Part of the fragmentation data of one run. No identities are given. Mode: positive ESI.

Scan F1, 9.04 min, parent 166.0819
80.9392 , 0.08;
84.0301 , 0.12;
84.0499 , 0.08;
95.0511 , 0.11;
97.0681 , 0.09;
109.0933 , 0.13;
120.0708 , 0.47;
121.0748 , 0.10;
122.0720 , 0.11;
123.1014 , 0.14;
124.0757 , 1.00;
125.0642 , 0.21;
126.0630 , 0.05;
137.0919 , 0.13;
138.0614 , 0.12;
139.1129 , 0.31;
140.1155 , 0.11;
148.0683 , 0.09;
151.0697 , 0.12

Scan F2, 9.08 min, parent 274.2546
80.9407 , 0.06;
91.0452 , 0.06;
101.0992 , 0.09;
105.0616 , 0.06;
106.0782 , 0.07;
130.0381 , 0.05;
135.0830 , 0.08;
156.0673 , 0.08;
171.0077 , 0.08;
181.0569 , 0.08;
190.0885 , 0.08;
205.0026 , 0.05;
215.1192 , 0.13;
228.0996 , 0.07;
231.1262 , 0.08;
232.0885 , 0.07;
233.1713 , 0.06;
248.0852 , 0.03;
256.9579 , 0.04;
259.1215 , 0.05;
274.2571 , 1.00

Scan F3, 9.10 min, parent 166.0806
84.0344 , 0.07;
93.0618 , 0.07;
95.0520 , 0.27;
107.0756 , 0.06;
120.0711 , 1.00;
121.0764 , 0.17;
122.0733 , 0.10;
123.0683 , 0.06;
124.0754 , 0.27;
126.0333 , 0.07;
131.0423 , 0.08;
134.9222 , 0.04;
137.0940 , 0.08;
138.0663 , 0.07;
138.1052 , 0.07;
139.0777 , 0.06;
139.1139 , 0.26;
149.0497 , 0.09;
149.0921 , 0.07

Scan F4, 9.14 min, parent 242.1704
84.0726 , 0.14;
86.0888 , 0.07;
112.0886 , 0.09;
113.0548 , 0.08;
132.0424 , 0.07;
135.0814 , 0.06;
140.0883 , 0.06;
141.0862 , 0.12;
142.1024 , 0.10;
147.0583 , 0.09;
152.1307 , 0.14;
155.0983 , 0.07;
173.1040 , 0.06;
181.0830 , 0.07;
197.1622 , 0.08;
210.0749 , 0.06;
211.0731 , 0.08;
214.0993 , 0.07;
224.1965 , 0.06;
225.1463 , 0.92;
226.1472 , 0.17;
242.1711 , 1.00

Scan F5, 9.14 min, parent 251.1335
85.0602 , 0.05;
95.0532 , 0.05;
110.0574 , 0.22;
111.0692 , 0.12;
113.0986 , 0.05;
123.0442 , 0.08;
129.0935 , 0.09;
138.0553 , 0.07;
139.9185 , 0.03;
149.0985 , 0.10;
166.0499 , 0.10;
178.1192 , 0.06;
178.1493 , 0.07;
195.1001 , 0.08;
205.1126 , 0.04;
206.1017 , 0.09;
207.8757 , 0.05;
211.1185 , 0.06;
251.1334 , 1.00

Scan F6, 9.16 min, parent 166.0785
80.0424 , 0.05;
82.9391 , 0.07;
83.0532 , 0.14;
84.0519 , 0.10;
84.0727 , 0.09;
95.0560 , 0.17;
96.0736 , 0.08;
108.0337 , 0.12;
109.0636 , 0.08;
120.0735 , 1.00;
121.0734 , 0.12;
123.0852 , 0.11;
124.0754 , 0.23;
131.0448 , 0.07;
135.0857 , 0.09;
139.0781 , 0.07;
139.1123 , 0.07;
147.0872 , 0.14;
149.0542 , 0.11;
153.0718 , 0.07;
164.0668 , 0.08

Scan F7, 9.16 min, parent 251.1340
80.9429 , 0.08;
86.0895 , 0.12;
110.0643 , 0.43;
111.0668 , 0.08;
119.0457 , 0.06;
121.0351 , 0.10;
139.0924 , 0.07;
143.0552 , 0.17;
145.0600 , 0.12;
152.0487 , 0.08;
167.1116 , 0.09;
170.0600 , 0.06;
173.0625 , 0.09;
178.1257 , 0.27;
190.1051 , 0.09;
193.0613 , 0.05;
195.0977 , 0.10;
211.1281 , 0.08;
233.1436 , 0.19;
251.1354 , 1.00

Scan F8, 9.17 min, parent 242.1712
84.0482 , 0.06;
84.0731 , 0.08;
85.0272 , 0.07;
86.0895 , 0.08;
98.0431 , 0.08;
99.0479 , 0.09;
113.0727 , 0.09;
113.0975 , 0.09;
120.0723 , 0.09;
129.0941 , 0.07;
136.0933 , 0.08;
140.0614 , 0.06;
141.0905 , 0.11;
152.1334 , 0.20;
158.9933 , 0.07;
197.1547 , 0.09;
197.1900 , 0.07;
217.0766 , 0.06;
223.0725 , 0.06;
225.1467 , 1.00;
226.1519 , 0.07;
242.1735 , 0.94

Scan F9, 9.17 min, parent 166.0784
95.0388 , 0.10;
106.8969 , 0.06;
118.0556 , 0.07;
120.0715 , 1.00;
122.0772 , 0.11;
124.0773 , 0.90;
125.0798 , 0.11;
126.0331 , 0.04;
131.0395 , 0.08;
139.1183 , 0.36;
147.0793 , 0.07;
166.0807 , 0.56

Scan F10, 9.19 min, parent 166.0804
80.9421 , 0.04;
95.0530 , 0.04;
96.0754 , 0.04;
103.0470 , 0.05;
119.9673 , 0.04;
120.0722 , 1.00;
121.0742 , 0.07;
124.0626 , 0.04;
124.0799 , 0.13;
125.0741 , 0.05;
126.0577 , 0.02;
135.0803 , 0.04;
139.1143 , 0.11;
147.0810 , 0.04;
148.0750 , 0.08;
149.0439 , 0.07;
151.0833 , 0.03

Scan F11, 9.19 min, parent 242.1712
84.0744 , 0.12;
85.0339 , 0.11;
92.0425 , 0.09;
98.0407 , 0.09;
113.0983 , 0.09;
116.0645 , 0.06;
127.0419 , 0.10;
129.0947 , 0.06;
141.0959 , 0.07;
142.0977 , 0.08;
154.0686 , 0.08;
168.0715 , 0.05;
179.0780 , 0.09;
181.0855 , 0.10;
183.1380 , 0.07;
197.1136 , 0.08;
197.1492 , 0.06;
210.1293 , 0.10;
216.1076 , 0.07;
225.1455 , 1.00;
226.1545 , 0.10;
242.1731 , 0.64

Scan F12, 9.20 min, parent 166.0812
95.0489 , 0.07;
96.9101 , 0.06;
97.0931 , 0.05;
103.0456 , 0.06;
107.0442 , 0.05;
112.0415 , 0.06;
115.9519 , 0.05;
120.0728 , 1.00;
120.1597 , 0.04;
121.0618 , 0.05;
121.0760 , 0.06;
124.0761 , 0.36;
125.0625 , 0.10;
126.0626 , 0.08;
139.1127 , 0.03;
144.9214 , 0.05;
147.0845 , 0.05;
148.0639 , 0.04;
152.0584 , 0.02

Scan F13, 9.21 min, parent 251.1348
82.0471 , 0.07;
86.0901 , 0.09;
99.1116 , 0.09;
110.0656 , 0.33;
111.1063 , 0.06;
121.0327 , 0.08;
130.0429 , 0.09;
138.0581 , 0.07;
161.0931 , 0.07;
166.0470 , 0.13;
167.1037 , 0.07;
178.1224 , 0.28;
179.1271 , 0.09;
182.0350 , 0.06;
190.1286 , 0.06;
194.0659 , 0.06;
195.0888 , 0.05;
219.0750 , 0.06;
223.1543 , 0.09;
233.1213 , 0.05;
234.1077 , 0.06;
251.1335 , 1.00

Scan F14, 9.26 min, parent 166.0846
83.0499 , 0.11;
84.0386 , 0.12;
93.0609 , 0.08;
103.0457 , 0.16;
107.0538 , 0.11;
111.0738 , 0.07;
120.0733 , 0.65;
121.0757 , 0.10;
122.0014 , 0.09;
122.0707 , 0.08;
124.0809 , 0.79;
125.0739 , 0.26;
132.1579 , 0.07;
139.1110 , 0.11;
147.0780 , 0.23;
148.0790 , 0.11;
154.9465 , 0.17;
164.0572 , 0.11;
166.0885 , 1.00

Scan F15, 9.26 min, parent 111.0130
87.9994 , 0.24;
97.0036 , 1.00;
98.0010 , 0.25;
100.0038 , 0.05;
102.9435 , 0.11;
106.0067 , 0.33

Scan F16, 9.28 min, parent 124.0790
82.0576 , 0.03;
83.0546 , 0.05;
106.0601 , 0.02;
124.0791 , 1.00

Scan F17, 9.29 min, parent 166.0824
83.0578 , 0.15;
85.0689 , 0.11;
96.0613 , 0.11;
109.0779 , 0.12;
119.0729 , 0.09;
120.0733 , 0.99;
122.0760 , 0.09;
124.0796 , 0.41;
139.0760 , 0.08;
139.0955 , 0.14;
139.1117 , 0.26;
140.1117 , 0.07;
148.0802 , 0.07;
150.0587 , 0.09;
166.0862 , 1.00

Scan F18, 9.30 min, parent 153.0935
109.0706 , 0.11;
110.0491 , 0.06;
110.0665 , 0.19;
111.0682 , 0.11;
120.0599 , 0.09;
134.0574 , 0.09;
135.0504 , 0.09;
135.0864 , 0.46;
153.0945 , 1.00

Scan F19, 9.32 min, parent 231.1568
78.9898 , 0.05;
86.0895 , 1.00;
131.0373 , 0.12;
133.0701 , 0.06;
149.0715 , 0.05;
178.0472 , 0.04;
184.8758 , 0.05;
185.1539 , 0.05;
185.8748 , 0.03;
187.0819 , 0.06;
191.0391 , 0.05;
193.1722 , 0.05;
203.0728 , 0.04;
229.1482 , 0.06;
231.1580 , 0.30

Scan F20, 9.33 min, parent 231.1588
86.0899 , 1.00;
87.0942 , 0.10;
146.0863 , 0.04;
148.0829 , 0.10;
182.0817 , 0.07;
184.1199 , 0.05;
184.8782 , 0.25;
190.8973 , 0.07;
191.0709 , 0.08;
231.1627 , 0.22

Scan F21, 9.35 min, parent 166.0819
83.0526 , 0.06;
86.0551 , 0.06;
94.0548 , 0.05;
95.0584 , 0.05;
103.0472 , 0.11;
107.0549 , 0.07;
120.0743 , 1.00;
121.0567 , 0.08;
122.0623 , 0.03;
123.0807 , 0.06;
124.0789 , 0.53;
125.0689 , 0.13;
126.0729 , 0.10;
135.0815 , 0.18;
139.1149 , 0.15;
149.1081 , 0.05

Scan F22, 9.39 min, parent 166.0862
80.0515 , 0.05;
93.0599 , 0.07;
103.0461 , 0.09;
105.0658 , 0.05;
119.0565 , 0.07;
120.0742 , 0.65;
121.0726 , 0.20;
122.0767 , 0.07;
123.0851 , 0.04;
124.0303 , 0.06;
124.0799 , 1.00;
125.0826 , 0.07;
136.0923 , 0.09;
137.0983 , 0.06;
139.1161 , 0.12;
148.0801 , 0.06;
149.0988 , 0.04;
166.0892 , 0.90

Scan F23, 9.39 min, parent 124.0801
83.0548 , 0.11;
94.0370 , 0.02;
107.0528 , 0.02;
124.0798 , 1.00

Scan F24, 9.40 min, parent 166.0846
80.9447 , 0.11;
95.0475 , 0.08;
103.0503 , 0.15;
120.0742 , 1.00;
121.0703 , 0.12;
122.0786 , 0.19;
124.0522 , 0.16;
124.0802 , 0.79;
124.1344 , 0.13;
125.0780 , 0.24;
126.0413 , 0.05;
139.0946 , 0.12;
139.1163 , 0.12;
148.0731 , 0.09;
166.0882 , 0.76

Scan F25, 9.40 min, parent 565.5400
87.0427 , 0.03;
117.9791 , 0.03;
190.8935 , 0.04;
229.1416 , 0.03;
255.0207 , 0.02;
281.2523 , 0.02;
281.2823 , 0.32;
282.2656 , 1.00;
283.2675 , 0.14;
299.2914 , 0.36;
300.2977 , 0.13;
303.8367 , 0.03;
309.3132 , 0.28;
310.2990 , 0.89;
311.2956 , 0.16;
327.2834 , 0.06;
327.3190 , 0.39;
547.5349 , 0.04;
548.5391 , 0.03;
565.5411 , 0.77

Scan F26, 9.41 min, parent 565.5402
154.1366 , 0.02;
209.1090 , 0.02;
253.2432 , 0.02;
281.2826 , 0.20;
282.2663 , 1.00;
283.2690 , 0.32;
299.2908 , 0.42;
300.2928 , 0.08;
309.3134 , 0.26;
310.2960 , 0.94;
311.2997 , 0.22;
312.2934 , 0.03;
327.3224 , 0.42;
328.3241 , 0.15;
562.3823 , 0.03;
565.5442 , 0.64

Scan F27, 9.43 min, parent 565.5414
195.0555 , 0.02;
281.2832 , 0.24;
282.2664 , 0.66;
283.2686 , 0.16;
299.2923 , 0.33;
300.2975 , 0.07;
309.3140 , 0.29;
310.2972 , 1.00;
311.3026 , 0.14;
327.3205 , 0.38;
328.3192 , 0.04;
547.5352 , 0.05;
565.5430 , 0.60

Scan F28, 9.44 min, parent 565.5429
281.2812 , 0.43;
282.2662 , 0.97;
283.2712 , 0.30;
284.2724 , 0.03;
299.2912 , 0.39;
300.2969 , 0.09;
309.3124 , 0.25;
310.2968 , 1.00;
311.2976 , 0.19;
327.3214 , 0.40;
328.3245 , 0.13;
565.5428 , 0.64

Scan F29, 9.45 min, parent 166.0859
95.0579 , 0.07;
103.0433 , 0.09;
108.0856 , 0.09;
120.0746 , 0.58;
121.0773 , 0.10;
122.0768 , 0.13;
123.0835 , 0.13;
124.0810 , 1.00;
125.0637 , 0.20;
125.0870 , 0.25;
136.0972 , 0.12;
139.1131 , 0.19;
147.0457 , 0.14;
149.0945 , 0.05

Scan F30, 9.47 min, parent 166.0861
82.9392 , 0.05;
103.0465 , 0.08;
107.9903 , 0.08;
120.0755 , 0.54;
120.1277 , 0.10;
123.0827 , 0.08;
124.0798 , 0.46;
125.0571 , 0.06;
125.0834 , 0.11;
139.1183 , 0.12;
140.1145 , 0.07;
149.1042 , 0.11;
150.0752 , 0.07;
166.0897 , 1.00

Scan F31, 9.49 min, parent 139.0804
80.0394 , 0.09;
81.0540 , 0.07;
82.9454 , 0.07;
94.0578 , 0.06;
96.0672 , 0.06;
121.0263 , 0.04;
121.0712 , 0.14;
122.0726 , 0.17;
139.0800 , 1.00

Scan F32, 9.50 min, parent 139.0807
95.0502 , 0.09;
121.0688 , 0.48;
139.0799 , 1.00

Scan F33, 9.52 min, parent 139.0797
108.0579 , 0.03;
110.0562 , 0.05;
111.0546 , 0.07;
111.0867 , 0.07;
121.0716 , 0.09;
121.0901 , 0.14;
139.0798 , 1.00

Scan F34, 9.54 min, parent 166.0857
84.0374 , 0.06;
103.0436 , 0.10;
120.0756 , 1.00;
124.0821 , 0.98;
125.0648 , 0.17;
126.0754 , 0.14;
139.1135 , 0.19;
140.1200 , 0.07;
150.1076 , 0.15

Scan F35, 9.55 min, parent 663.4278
147.1099 , 0.08;
212.1356 , 0.05;
251.0373 , 0.25;
252.0480 , 0.05;
327.0636 , 0.41;
363.1478 , 0.07;
368.1801 , 0.06;
383.1295 , 0.38;
384.1266 , 0.13;
439.1862 , 1.00;
440.1793 , 0.09;
495.1978 , 0.06;
495.2495 , 0.62;
496.2547 , 0.30;
551.3110 , 0.22;
552.3089 , 0.07;
607.3651 , 0.79;
608.3300 , 0.06;
608.3769 , 0.10;
609.3801 , 0.14;
661.4407 , 0.15;
663.4334 , 0.80

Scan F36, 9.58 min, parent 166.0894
83.0581 , 0.26;
103.0470 , 0.09;
120.0770 , 0.81;
121.0693 , 0.15;
122.0791 , 0.30;
123.1125 , 0.15;
124.0833 , 0.39;
125.0657 , 0.15;
125.0848 , 0.11;
139.1197 , 0.16;
148.0668 , 0.07;
149.0970 , 0.13;
149.8715 , 0.05;
166.0906 , 1.00

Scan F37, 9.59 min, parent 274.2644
84.0749 , 0.04;
88.0692 , 0.05;
110.0774 , 0.08;
134.0793 , 0.10;
176.0917 , 0.05;
233.1105 , 0.05;
256.2794 , 0.04;
272.2516 , 0.04;
274.2648 , 1.00

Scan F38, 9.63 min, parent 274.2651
84.0857 , 0.12;
88.0731 , 0.08;
113.1272 , 0.09;
173.0884 , 0.09;
190.0912 , 0.07;
205.0463 , 0.07;
227.1381 , 0.09;
256.2522 , 0.04;
258.1203 , 0.07;
259.1360 , 0.12;
274.2648 , 1.00

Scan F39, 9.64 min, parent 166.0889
83.0570 , 0.11;
95.0568 , 0.10;
120.0740 , 0.33;
121.0793 , 0.10;
124.0814 , 0.62;
131.0494 , 0.13;
135.0887 , 0.09;
136.0864 , 0.15;
139.1147 , 0.10;
145.0651 , 0.07;
166.0899 , 1.00

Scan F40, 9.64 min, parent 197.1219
95.0827 , 0.09;
98.0555 , 0.11;
100.0709 , 0.08;
124.1072 , 0.18;
129.0414 , 0.09;
139.1383 , 0.07;
178.0990 , 0.13;
195.0736 , 0.08;
197.1203 , 1.00

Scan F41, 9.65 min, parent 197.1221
85.0599 , 0.07;
98.0541 , 0.26;
124.1056 , 0.04;
134.0814 , 0.08;
136.1076 , 0.05;
154.0597 , 0.05;
163.0605 , 0.08;
169.1363 , 0.07;
178.0790 , 0.06;
197.1235 , 1.00

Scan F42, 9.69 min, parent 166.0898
84.0405 , 0.20;
95.0544 , 0.14;
120.0764 , 0.26;
123.0878 , 0.08;
124.0818 , 1.00;
125.0823 , 0.30;
131.0441 , 0.12;
137.1040 , 0.09;
139.1245 , 0.21;
143.9940 , 0.07;
148.0755 , 0.09;
166.0928 , 0.45

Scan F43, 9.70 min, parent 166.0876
95.0552 , 0.13;
106.8980 , 0.10;
107.0532 , 0.23;
120.0763 , 1.00;
121.0752 , 0.17;
124.0819 , 0.84;
125.0631 , 0.21;
126.0632 , 0.15;
126.0985 , 0.14;
134.1195 , 0.14;
135.0891 , 0.11;
139.1191 , 0.52;
147.9275 , 0.10;
148.0797 , 0.30;
148.1138 , 0.13

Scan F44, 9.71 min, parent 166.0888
83.0594 , 0.11;
91.0472 , 0.07;
95.0572 , 0.09;
120.0770 , 0.65;
121.0810 , 0.05;
123.0887 , 0.16;
124.0529 , 0.08;
124.0834 , 1.00;
125.0815 , 0.08;
134.0806 , 0.13;
139.0814 , 0.07;
139.1197 , 0.14;
148.0809 , 0.15;
149.0561 , 0.15;
166.0893 , 0.88

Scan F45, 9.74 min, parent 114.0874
95.0532 , 0.09;
114.0867 , 1.00

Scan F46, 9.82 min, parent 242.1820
80.9443 , 0.06;
84.0823 , 0.27;
96.0767 , 0.16;
112.0913 , 0.13;
113.1027 , 0.45;
113.9125 , 0.06;
114.1192 , 0.14;
120.0796 , 0.14;
122.0576 , 0.10;
130.0579 , 0.08;
146.9782 , 0.06;
173.1274 , 0.11;
199.1861 , 0.09;
213.1292 , 0.13;
217.1127 , 0.11;
225.1563 , 0.60;
240.2335 , 0.11;
242.1814 , 1.00

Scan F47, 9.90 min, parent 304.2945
88.0722 , 0.10;
90.9735 , 0.06;
91.0510 , 0.18;
102.0892 , 0.11;
104.9905 , 0.08;
107.0433 , 0.14;
124.0762 , 0.08;
167.0760 , 0.09;
190.0523 , 0.07;
212.2361 , 0.09;
262.1411 , 0.05;
263.1354 , 0.07;
278.2052 , 0.06;
302.3050 , 0.30;
304.2951 , 1.00

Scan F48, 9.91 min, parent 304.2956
91.0538 , 0.21;
132.9843 , 0.07;
167.0111 , 0.07;
178.1317 , 0.10;
184.0766 , 0.08;
205.1449 , 0.04;
212.2322 , 0.11;
213.2382 , 0.06;
219.1671 , 0.04;
220.1093 , 0.07;
229.0968 , 0.04;
232.0956 , 0.04;
302.3020 , 0.31;
304.2967 , 1.00

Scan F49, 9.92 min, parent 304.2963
91.0495 , 0.14;
92.0475 , 0.05;
104.0065 , 0.05;
136.0380 , 0.09;
165.1355 , 0.03;
212.2339 , 0.29;
260.1158 , 0.06;
288.7034 , 0.05;
302.3008 , 0.32;
302.7699 , 0.04;
304.2979 , 1.00

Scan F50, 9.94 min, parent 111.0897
78.9962 , 0.10;
82.9342 , 0.08;
88.0011 , 0.04;
97.0078 , 0.23;
107.0120 , 0.09;
111.0901 , 1.00

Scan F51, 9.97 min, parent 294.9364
90.9751 , 1.00;
117.0667 , 0.13;
119.0839 , 0.07;
121.0430 , 0.07;
141.0640 , 0.09;
158.9616 , 0.72;
160.9598 , 0.09;
172.0845 , 0.07;
180.0551 , 0.08;
186.2200 , 0.10;
193.1870 , 0.12;
200.2007 , 0.07;
207.0875 , 0.10;
226.9553 , 0.28;
228.9547 , 0.07;
233.1279 , 0.07;
234.1302 , 0.08;
237.2594 , 0.07;
247.2058 , 0.09;
254.2797 , 0.17;
258.1310 , 0.08;
276.1255 , 0.07

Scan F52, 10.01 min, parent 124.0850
83.0579 , 0.02;
105.9538 , 0.01;
115.9606 , 0.02;
116.9692 , 0.02;
124.0850 , 1.00

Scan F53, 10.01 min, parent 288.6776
86.0942 , 0.33;
95.0541 , 0.06;
110.0696 , 1.00;
111.0762 , 0.07;
116.0687 , 0.81;
142.1011 , 0.05;
154.0703 , 0.05;
155.9709 , 0.04;
166.0807 , 0.04;
178.1312 , 0.17;
181.1094 , 0.07;
189.9602 , 0.05;
205.1331 , 0.04;
214.1292 , 0.08;
215.1598 , 0.05;
219.1270 , 0.06;
223.1549 , 0.49;
225.1638 , 0.07;
230.0955 , 0.06;
251.1458 , 0.63;
252.1541 , 0.11;
270.0629 , 0.06

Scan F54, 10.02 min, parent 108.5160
74.9368 , 0.05;
74.9962 , 0.07;
77.9946 , 0.18;
79.9346 , 0.06;
84.0087 , 0.05;
87.0027 , 1.00;
88.0029 , 0.37;
88.0218 , 0.06;
89.0010 , 0.06;
90.9478 , 0.06;
92.9462 , 0.08;
95.0104 , 0.07;
95.0258 , 0.15;
95.9875 , 0.10;
96.0070 , 0.69;
97.0073 , 0.91;
98.0096 , 0.17;
99.0110 , 0.07;
105.0134 , 0.05;
106.0130 , 0.77;
106.0681 , 0.05;
107.0139 , 0.09

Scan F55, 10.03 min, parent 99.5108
78.9974 , 0.06;
88.0026 , 0.45;
88.9995 , 0.05;
92.9468 , 0.02;
96.0069 , 0.04;
97.0082 , 1.00;
98.0050 , 0.12

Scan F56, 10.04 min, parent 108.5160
77.9985 , 0.04;
86.0068 , 0.07;
87.0026 , 0.96;
95.0081 , 0.06;
96.0077 , 1.00;
97.0078 , 0.18;
98.0131 , 0.05;
105.0133 , 0.21;
106.0142 , 0.12;
107.0125 , 0.04

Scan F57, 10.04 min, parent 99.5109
84.9423 , 0.02;
87.0018 , 0.25;
87.0642 , 0.02;
88.0034 , 0.43;
89.0000 , 0.07;
90.9446 , 0.04;
96.0074 , 0.25;
97.0075 , 1.00;
97.0288 , 0.02;
98.0070 , 0.17

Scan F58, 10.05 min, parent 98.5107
77.9978 , 0.05;
78.9971 , 0.04;
86.0055 , 0.02;
87.0028 , 1.00;
87.0962 , 0.02;
88.0036 , 0.13;
95.0101 , 0.03;
96.0077 , 0.87;
97.0078 , 0.19

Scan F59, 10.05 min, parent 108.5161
77.9984 , 0.07;
86.0046 , 0.06;
87.0031 , 1.00;
95.0098 , 0.07;
96.0080 , 0.88;
98.0126 , 0.03;
105.0126 , 0.17

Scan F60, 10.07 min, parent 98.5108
77.9981 , 0.08;
86.0055 , 0.08;
87.0028 , 1.00;
88.0029 , 0.03;
90.9471 , 0.02;
95.0117 , 0.05;
96.0080 , 0.89;
97.0080 , 0.11

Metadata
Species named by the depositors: Escherichia coli
Mass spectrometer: maXis 4G
Study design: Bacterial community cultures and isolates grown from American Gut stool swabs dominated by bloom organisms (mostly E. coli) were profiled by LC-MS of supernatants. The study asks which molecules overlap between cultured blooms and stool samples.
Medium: tryptic soy broth
Material: culture supernatant
Extract: solid-phase extraction, methanol eluate
Title: AMG Bloom Attack
